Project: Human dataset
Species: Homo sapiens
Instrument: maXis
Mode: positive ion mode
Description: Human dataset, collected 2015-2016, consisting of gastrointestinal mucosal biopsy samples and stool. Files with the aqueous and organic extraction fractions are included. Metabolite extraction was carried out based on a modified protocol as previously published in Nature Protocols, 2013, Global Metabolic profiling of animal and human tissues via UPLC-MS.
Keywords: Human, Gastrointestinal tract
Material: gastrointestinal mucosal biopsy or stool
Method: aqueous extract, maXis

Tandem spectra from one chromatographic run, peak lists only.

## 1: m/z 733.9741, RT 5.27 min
strong (>30%): 133.0929 144.0839 166.0986 177.1212
medium (5-30%): 102.0723 110.0760 117.0948 124.0867 129.1105 131.0774 134.0960 136.0827 155.1072 175.1037 178.1246 188.1126 210.1260 221.1489 232.1404 243.1352 243.1596 265.1790 283.1890 525.3181
weak (<5%): 120.0857 197.1372 219.1350 309.2070 551.3347

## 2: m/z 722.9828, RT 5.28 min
strong (>30%): 129.1086 133.0923 177.1213
medium (5-30%): 102.0595 102.0732 110.0767 117.0965 120.0878 124.0869 131.0771 134.0952 136.0824 144.0842 146.0996 149.0846 155.1069 166.0990 167.0880 175.1063 178.1268 186.1335 187.1531 188.1142 197.1385 199.1336 201.1292 203.0771 210.1278 221.1487 239.1711 242.1616 243.1626 244.1057 309.2073
weak (<5%): 159.1062 213.1684

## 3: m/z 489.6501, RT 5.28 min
strong (>30%): 133.0923 144.0847 177.1216 221.1496
medium (5-30%): 102.0732 124.0862 131.0638 131.0788 146.1026 152.0664 161.0732 166.0988 174.0793 175.1046 188.1117 196.0965 199.0995 233.0833 249.1317 277.1099 283.1914 287.1601 305.1733 375.2159 393.2267 435.2517 481.2892

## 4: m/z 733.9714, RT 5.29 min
strong (>30%): 110.0766 129.1088 133.0926 144.0830 166.0972 177.1211 221.1502
medium (5-30%): 101.0754 102.0714 115.0933 120.0871 134.0955 136.0805 146.0991 149.0797 155.0937 155.1043 159.1012 187.0855 188.1141 195.1169 198.1404 203.0742 210.1295 213.1510 217.1476 219.1618 232.1423 254.1600 260.1150 265.1763 266.1393 310.1583 342.1997 373.2074 461.3174

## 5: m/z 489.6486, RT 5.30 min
strong (>30%): 102.0725 124.0866 133.0926 177.1208
medium (5-30%): 87.0561 131.0771 134.0954 135.1320 139.0575 144.0820 146.1001 152.0670 155.1057 166.0995 168.1185 175.1046 178.1223 188.1135 196.0949 218.1059 239.2211 245.1014 271.1404 305.1679 331.1845 331.2222 391.2152 394.2272 481.2928
weak (<5%): 137.0732 219.1398 438.2839

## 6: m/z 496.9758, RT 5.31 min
strong (>30%): 102.0722 124.0869 133.0925 177.1201
medium (5-30%): 111.0788 134.0954 144.0829 146.1007 155.1062 166.0971 168.1143 175.1052 221.1497 287.1562 349.2001 393.2314 481.2875
weak (<5%): 131.0763 157.0980 188.1125 190.1251 199.1340 239.1613 243.1289 259.1296 391.2116 437.2557 482.2910

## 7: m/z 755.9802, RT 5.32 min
strong (>30%): 133.0915 144.0822 166.0966 177.1188
medium (5-30%): 102.0717 111.0781 117.0963 120.0857 122.0704 124.0857 129.1080 130.0724 131.0725 134.0952 146.0985 155.0880 155.1055 159.1042 175.1026 178.1216 187.0808 188.1101 210.1247 221.1470 222.1487 232.1372 243.1600 254.1543 265.1750 283.1866 309.2012 331.1871 523.2971 613.3647
weak (<5%): 137.0809 375.2130

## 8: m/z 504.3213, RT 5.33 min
strong (>30%): 120.0857 124.0865 133.0916 144.0833 177.1194
medium (5-30%): 102.0712 130.0517 134.0921 139.0567 146.0983 152.0665 155.1045 166.0958 174.0763 178.1214 188.1095 196.0926 199.0999 218.1077 221.1468 232.1356 233.0761 251.0904 375.2150 380.2047 393.2314 419.2466 437.2533 481.2835

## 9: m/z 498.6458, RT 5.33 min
strong (>30%): 102.0716 124.0867 133.0913 144.0820 177.1194
medium (5-30%): 111.0759 120.0875 122.0680 131.0774 134.0941 146.1014 155.1051 166.0964 168.1138 175.1292 178.1212 221.1466 243.1290 265.1725 271.1611 280.1875 305.1712 349.2007 386.2664 393.2267 419.2403 437.2547 463.2719 481.2857 482.2891

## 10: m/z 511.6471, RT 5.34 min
strong (>30%): 102.0719 133.0923 144.0813 177.1196
medium (5-30%): 111.0786 117.0966 122.0670 124.0861 131.0684 134.0932 138.0366 146.1005 147.0401 151.0661 155.1061 166.0966 168.1137 178.1242 188.1106 210.1226 221.1466 232.1423 265.1773 393.2265 437.2562 463.2853 481.2816 496.9539

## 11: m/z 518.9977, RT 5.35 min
strong (>30%): 133.0916 144.0833 177.1199
medium (5-30%): 102.0720 124.0865 131.0672 137.0680 139.0562 146.0993 152.0646 155.1060 166.0969 168.1121 174.0790 178.1227 188.1122 196.0950 199.1024 210.1248 218.1057 221.1480 265.1756 349.1975 375.2133 437.2524 463.2726 481.2813

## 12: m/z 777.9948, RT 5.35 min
strong (>30%): 129.1075 133.0914 144.0824 166.0965 177.1199 187.1508 215.1485 221.1476 260.1172 373.2049
medium (5-30%): 101.0755 104.0572 110.0747 120.0861 131.0751 136.0816 149.0802 157.1031 175.1035 185.0992 186.1310 188.1114 197.1382 201.1309 203.0744 210.1236 229.1288 240.1453 243.0910 261.1212 261.1693 300.1331 661.4332 661.9370 725.9605 726.4642
